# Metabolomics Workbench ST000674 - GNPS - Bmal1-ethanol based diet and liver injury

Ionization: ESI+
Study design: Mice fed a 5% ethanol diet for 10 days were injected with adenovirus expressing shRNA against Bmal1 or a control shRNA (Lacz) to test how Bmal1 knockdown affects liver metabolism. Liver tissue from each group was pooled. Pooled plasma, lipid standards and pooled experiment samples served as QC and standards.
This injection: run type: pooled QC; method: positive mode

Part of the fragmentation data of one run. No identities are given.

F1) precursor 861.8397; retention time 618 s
STRONG [>20%]: [562.490; 564.511; 576.505; 588.508; 602.523; 760.589; 843.834]
WEAK [<20%]: [561.491; 563.506; 587.504]

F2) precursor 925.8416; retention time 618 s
STRONG [>20%]: [603.533; 604.536; 625.516; 626.520; 908.775]
WEAK [<20%]: [287.236; 339.289; 578.521; 602.521; 652.536]

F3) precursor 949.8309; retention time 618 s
STRONG [>20%]: [603.533; 604.537; 628.538; 650.521; 932.776]
WEAK [<20%]: [602.518; 627.534; 648.502; 649.519; 652.539]

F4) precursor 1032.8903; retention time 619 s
STRONG [>20%]: [1032.902]
WEAK [<20%]: [102.123; 102.132; 175.142; 601.499; 601.522; 664.487; 874.765; 874.802]

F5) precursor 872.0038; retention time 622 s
STRONG [>20%]: [549.493; 551.505; 573.490; 574.498; 575.507; 576.514; 600.506; 601.522; 784.573; 813.689]

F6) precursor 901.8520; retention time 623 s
STRONG [>20%]: [578.521; 601.516; 602.520; 603.532; 604.535; 628.537; 884.775]
WEAK [<20%]: [577.518; 600.506; 627.534]

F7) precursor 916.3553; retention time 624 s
STRONG [>20%]: [611.880; 612.888; 613.892]
WEAK [<20%]: [59.063; 601.521; 602.520; 603.536; 604.537; 610.870; 628.543]

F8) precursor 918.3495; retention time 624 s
STRONG [>20%]: [613.893; 918.353]
WEAK [<20%]: [88.114; 577.520; 612.884; 614.898]

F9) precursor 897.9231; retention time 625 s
STRONG [>20%]: [551.505; 552.506; 575.496; 576.510; 599.499; 600.502; 624.508; 810.598; 880.749]
WEAK [<20%]: [578.535]

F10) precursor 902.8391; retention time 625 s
STRONG [>20%]: [578.524; 579.527; 601.518; 602.523; 603.526; 604.538; 605.541; 628.540; 629.544; 885.781]

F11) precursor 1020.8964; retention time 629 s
STRONG [>20%]: [88.114; 1003.712; 1020.892]
WEAK [<20%]: [551.494; 552.501; 577.519; 679.454; 856.751; 881.751; 1003.751]

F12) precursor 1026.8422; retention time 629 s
STRONG [>20%]: [116.149; 184.073; 681.576; 881.746; 1009.845; 1026.840]
WEAK [<20%]: [117.150; 118.126]
